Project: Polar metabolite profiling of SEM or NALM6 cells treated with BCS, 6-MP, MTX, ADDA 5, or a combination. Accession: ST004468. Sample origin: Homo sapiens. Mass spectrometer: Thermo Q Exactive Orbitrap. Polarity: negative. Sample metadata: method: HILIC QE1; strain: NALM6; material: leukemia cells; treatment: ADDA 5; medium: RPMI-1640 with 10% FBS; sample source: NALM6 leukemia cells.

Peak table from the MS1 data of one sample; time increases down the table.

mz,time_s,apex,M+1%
601.072,559,5.6e5,27
140.035,559,5.5e5,-
227.962,559,5.2e5,-
134.047,559,5.1e5,-
142.015,559,5.1e5,-
558.096,559,5.0e5,-
283.265,559,4.8e5,-
84.017,559,4.8e5,-
465.089,559,4.6e5,-
635.042,559,4.6e5,-
132.030,559,4.6e5,-
144.030,559,4.4e5,-
600.023,559,4.3e5,-
123.009,559,4.3e5,-
279.948,559,4.3e5,-
481.041,559,4.1e5,-
169.014,559,4.1e5,-
618.033,559,3.9e5,-
144.007,561,3.6e6,-
180.028,561,1.8e6,-
112.017,561,7.2e5,-
135.030,562,3.7e6,-
419.069,565,4.8e6,-
399.043,565,2.1e6,15
417.053,565,1.3e6,-
184.025,565,8.7e5,-
337.042,565,5.0e5,-
440.999,567,5.5e5,13
424.043,567,1.9e6,-
382.064,567,1.0e6,18
338.074,567,7.8e5,15
140.036,567,6.3e5,-
277.018,567,5.6e5,-
415.038,570,4.0e6,11
399.043,570,2.1e6,-
118.999,570,1.6e6,-
165.029,570,8.1e5,-
129.025,570,7.9e5,-
417.054,570,7.8e5,21
204.999,570,4.7e5,-
185.010,570,4.1e5,-
145.038,572,3.9e5,-
135.030,575,4.9e6,-
422.027,575,3.1e6,-
406.032,575,2.8e6,-
437.020,575,6.5e5,-
277.057,575,6.2e5,-
245.972,576,4.0e6,6
257.982,576,2.0e6,-
379.033,576,5.7e5,-
180.028,577,9.6e5,-
228.997,577,8.6e5,-
138.986,577,5.9e5,-
154.981,577,5.5e5,-
142.015,577,4.2e5,-
169.014,577,4.0e5,-
73.017,578,2.4e6,-
128.012,578,1.2e6,-
100.017,578,9.6e5,-
99.033,578,8.5e5,-
333.060,578,5.6e5,-
125.996,578,5.0e5,-
323.063,578,4.0e5,5
113.996,578,3.9e5,-
103.004,580,1.4e6,-
99.009,583,2.5e6,-
302.052,583,2.1e6,12
201.004,583,1.5e6,-
185.009,583,5.8e5,-
578.960,588,5.7e6,24
377.018,588,5.6e6,13
319.012,588,4.5e6,11
349.023,588,4.0e6,10
395.028,588,3.7e6,13
306.986,588,3.7e6,-
392.017,588,2.9e6,-
257.982,588,2.5e6,19
227.961,588,2.2e6,8
362.006,588,2.0e6,-
183.971,588,1.9e6,-
333.028,588,1.6e6,10
376.021,588,1.4e6,-
351.038,588,1.2e6,13
465.089,588,1.2e6,22
199.983,588,1.2e6,-
109.041,588,1.1e6,-
318.016,588,1.0e6,-
379.966,588,1.0e6,15
348.026,588,9.6e5,-
394.032,588,9.5e5,-
335.017,588,9.0e5,18
255.233,588,8.8e5,-
382.966,588,8.7e5,10
85.004,588,8.7e5,-
197.003,588,8.0e5,-
361.023,588,7.7e5,14
243.063,588,7.3e5,-
366.971,588,6.8e5,15
161.046,588,6.6e5,-
177.031,588,6.2e5,-
170.010,588,5.0e5,-
168.984,588,4.8e5,-
365.017,588,4.7e5,-
113.025,588,4.7e5,-
321.047,588,4.7e5,-
123.009,588,4.7e5,-
321.028,588,4.6e5,19
435.079,588,4.5e5,8
247.027,588,4.4e5,-
212.075,588,4.4e5,-
305.033,588,4.3e5,-
323.063,588,4.2e5,-
332.032,588,4.1e5,-
382.064,590,9.6e5,12
338.074,590,6.7e5,13
320.063,590,6.2e5,-
363.069,590,4.1e5,-
174.017,591,3.0e6,-
73.017,591,2.9e6,-
76.988,591,1.3e6,-
180.028,591,8.8e5,-
275.022,593,9.8e5,7
182.010,596,4.2e6,-
96.970,596,2.8e6,-
306.986,596,2.3e6,-
273.074,596,2.2e6,12
257.982,596,2.1e6,-
382.064,596,2.0e6,11
294.084,596,1.9e6,11
177.004,596,1.8e6,-
176.028,596,1.6e6,-
338.074,596,1.5e6,12
302.052,596,1.5e6,-
345.058,596,1.4e6,14
227.961,596,1.3e6,8
320.063,596,1.1e6,10
335.976,596,1.1e6,11
192.052,596,1.1e6,-
379.966,596,1.0e6,-
381.982,596,8.3e5,-
319.079,596,7.8e5,17
363.069,596,7.1e5,18
155.993,596,6.7e5,-
409.044,596,6.6e5,-
276.073,596,6.1e5,-
243.063,596,5.8e5,-
292.068,596,5.8e5,-
364.053,596,5.8e5,31
185.009,596,5.7e5,-
291.084,596,5.6e5,-
277.057,596,5.5e5,-
76.970,596,5.2e5,-
172.958,596,5.1e5,-
135.057,596,5.1e5,-
364.992,596,4.9e5,-
266.089,596,4.9e5,-
164.028,596,4.7e5,-
337.090,596,4.3e5,-
365.037,596,4.3e5,12
578.960,597,4.3e6,-
321.047,597,5.2e5,-
170.994,598,2.4e6,6
393.013,602,6.1e6,-
392.017,602,1.5e6,-
407.028,603,1.6e6,-
365.084,604,1.1e6,12
135.035,604,1.0e6,-
257.982,604,9.5e5,-
415.038,606,1.5e6,-
228.997,606,9.0e5,-
382.064,607,4.3e5,-
578.960,610,2.5e6,-
565.049,614,5.7e6,17
263.476,614,4.2e6,24
111.009,614,4.1e6,6
138.020,614,3.7e6,8
106.996,614,3.2e6,-
437.019,614,3.1e6,-
88.988,614,2.5e6,-
426.022,614,2.3e6,14
169.992,614,2.2e6,11
257.982,614,2.2e6,-
123.999,614,2.2e6,-
117.019,614,2.1e6,-
101.024,614,2.1e6,-
89.025,614,1.9e6,-
415.038,614,1.6e6,10
80.965,614,1.6e6,-
72.993,614,1.5e6,-
165.041,614,1.5e6,-
136.040,614,1.4e6,8
164.057,614,1.4e6,-
228.997,614,1.4e6,7
157.012,614,1.2e6,-
423.047,614,1.2e6,-
122.025,614,1.1e6,-
127.999,614,1.1e6,-
365.084,614,1.1e6,-
129.031,614,1.0e6,-
255.233,614,9.7e5,19
282.021,614,9.0e5,18
155.993,614,8.4e5,-
381.982,614,8.4e5,-
406.032,614,8.0e5,-
161.009,614,8.0e5,-
423.062,614,7.5e5,-
335.976,614,7.3e5,-
534.971,614,6.4e5,23
392.904,614,6.3e5,16
332.063,614,6.3e5,-
86.025,614,6.1e5,-
85.030,614,6.0e5,-
74.025,614,6.0e5,-
98.025,614,5.6e5,-
152.036,614,5.3e5,-
112.988,614,5.3e5,-
138.986,614,5.3e5,-
338.074,614,5.1e5,-
259.985,614,5.1e5,-
183.971,614,5.0e5,-
161.026,614,4.9e5,-
349.023,614,4.9e5,-
76.970,614,4.9e5,-
364.991,614,4.8e5,-
71.014,614,4.7e5,-
148.033,614,4.7e5,-
78.959,614,4.7e5,-
153.031,614,4.6e5,-
293.177,614,4.6e5,23
170.010,614,4.5e5,-
123.009,614,4.4e5,-
200.998,614,4.4e5,-
105.758,614,4.4e5,-
83.014,614,4.2e5,-
140.035,614,4.1e5,-
141.019,614,4.0e5,-
169.014,614,3.9e5,-
266.088,614,3.9e5,-
393.013,616,6.4e6,13
368.009,616,5.6e6,17
306.986,616,4.8e6,14
351.038,616,4.4e6,11
456.994,616,3.8e6,14
578.961,616,3.3e6,24
407.028,616,3.2e6,14
527.959,616,3.2e6,30
135.025,616,3.0e6,-
426.955,616,2.9e6,11
379.033,616,2.7e6,10
307.048,616,2.5e6,8
115.004,616,2.5e6,-
279.053,616,2.4e6,7
135.034,616,2.1e6,-
392.017,616,1.8e6,-
458.041,616,1.5e6,21
735.981,616,1.4e6,36
302.052,616,1.4e6,18
350.042,616,1.3e6,-
335.017,616,1.1e6,16
134.048,616,1.1e6,-
192.964,616,8.7e5,-
83.025,616,7.0e5,-
306.052,616,6.8e5,-
134.988,616,6.5e5,-
378.037,616,6.4e5,-
310.989,616,6.4e5,-
367.487,616,6.2e5,33
278.057,616,5.6e5,-
239.004,616,5.5e5,-
152.989,616,5.5e5,-
172.958,616,5.5e5,-
602.989,616,5.4e5,-
264.474,616,5.3e5,-
135.040,616,5.1e5,-
135.038,616,5.0e5,-
549.970,616,4.9e5,-
185.987,616,4.9e5,-
168.013,616,4.7e5,-
321.028,616,4.5e5,-
382.966,616,4.5e5,-
438.982,616,4.4e5,-
111.020,616,4.1e5,-
188.020,621,5.5e5,-
576.031,622,4.1e5,-
174.017,624,2.1e6,-
163.025,627,6.0e6,-
94.981,627,5.1e6,-
357.971,627,4.2e6,13
263.476,627,1.4e6,-
137.034,627,1.1e6,-
228.997,627,6.9e5,7
306.986,632,3.8e6,11
407.028,632,2.5e6,14
351.038,632,2.3e6,-
404.029,632,1.7e6,23
123.999,632,1.7e6,-
257.982,632,1.4e6,-
261.949,632,1.3e6,5
425.039,632,1.1e6,-
335.017,632,1.0e6,-
279.053,632,1.0e6,-
307.048,632,7.5e5,13
421.043,632,6.7e5,-
255.233,632,6.1e5,-
549.970,632,5.9e5,17
341.073,632,5.7e5,15
350.042,632,5.7e5,-
358.974,632,5.6e5,12
201.052,632,5.6e5,-
366.970,632,5.6e5,20
602.989,632,4.6e5,21
239.004,632,4.5e5,-
364.991,632,4.1e5,-
735.981,632,4.0e5,-
263.476,635,4.9e5,-
261.949,635,4.8e5,-
94.981,637,4.7e6,-
129.020,637,4.5e6,6
191.020,637,1.1e6,-
96.970,637,1.0e6,-
80.965,637,9.3e5,-
206.031,637,8.8e5,-
188.020,637,7.0e5,-
72.993,637,5.9e5,-
166.015,637,4.9e5,14
85.004,637,4.8e5,-
161.009,637,4.0e5,-
334.011,638,1.8e6,-
127.004,640,3.3e6,-
73.017,640,2.0e6,-
174.017,640,1.3e6,-
115.004,640,1.2e6,-
103.004,640,7.3e5,-
421.043,640,5.2e5,-
422.040,641,1.8e6,-
76.988,642,6.8e5,-
246.991,645,6.6e5,10
334.023,645,4.6e5,10
263.022,645,4.5e5,-
404.029,646,1.8e6,-
149.009,647,6.0e5,-
403.033,647,4.7e5,-
94.981,648,5.1e6,-
207.015,648,5.1e6,-
129.020,648,4.9e6,-
127.999,648,2.2e6,-
106.996,648,2.0e6,-
96.970,648,8.9e5,-
80.965,648,8.3e5,-
188.020,648,8.1e5,-
172.958,648,4.9e5,-
578.961,650,2.9e6,23
306.986,650,2.4e6,13
424.043,650,1.6e6,-
517.998,650,1.3e6,29
257.982,650,1.2e6,-
337.023,650,1.0e6,10
335.017,650,8.9e5,-
426.043,650,8.4e5,-
255.233,650,5.6e5,-
546.989,650,5.6e5,-
383.018,650,5.6e5,-
379.966,650,4.0e5,18
425.039,655,5.2e6,-
427.054,655,4.2e6,14
426.058,655,1.1e6,-
406.044,655,6.0e5,15
424.055,655,6.0e5,-
73.017,656,1.2e6,-
115.004,656,8.3e5,-
174.017,656,6.9e5,-
111.009,658,1.6e6,-
304.997,661,2.6e6,8
304.000,661,6.2e5,-
308.015,661,1.2e6,-
362.085,661,5.2e5,-
133.014,663,1.8e6,-
128.968,663,7.6e5,-
290.949,663,5.9e5,14
110.970,663,5.4e5,-
322.972,665,6.3e5,-
202.942,668,5.4e5,-
152.989,668,4.2e5,-
148.955,669,6.5e6,-
298.917,669,5.7e6,-
128.036,669,4.5e6,6
127.004,669,4.0e6,5
306.016,669,3.7e6,-
306.986,669,3.2e6,-
182.010,669,2.8e6,-
138.020,669,2.7e6,-
169.992,669,2.0e6,-
289.001,669,1.7e6,6
136.041,669,1.5e6,8
257.982,669,1.4e6,14
263.022,669,1.4e6,12
313.005,669,1.3e6,-
110.025,669,1.3e6,-
335.017,669,1.2e6,-
335.063,669,1.1e6,8
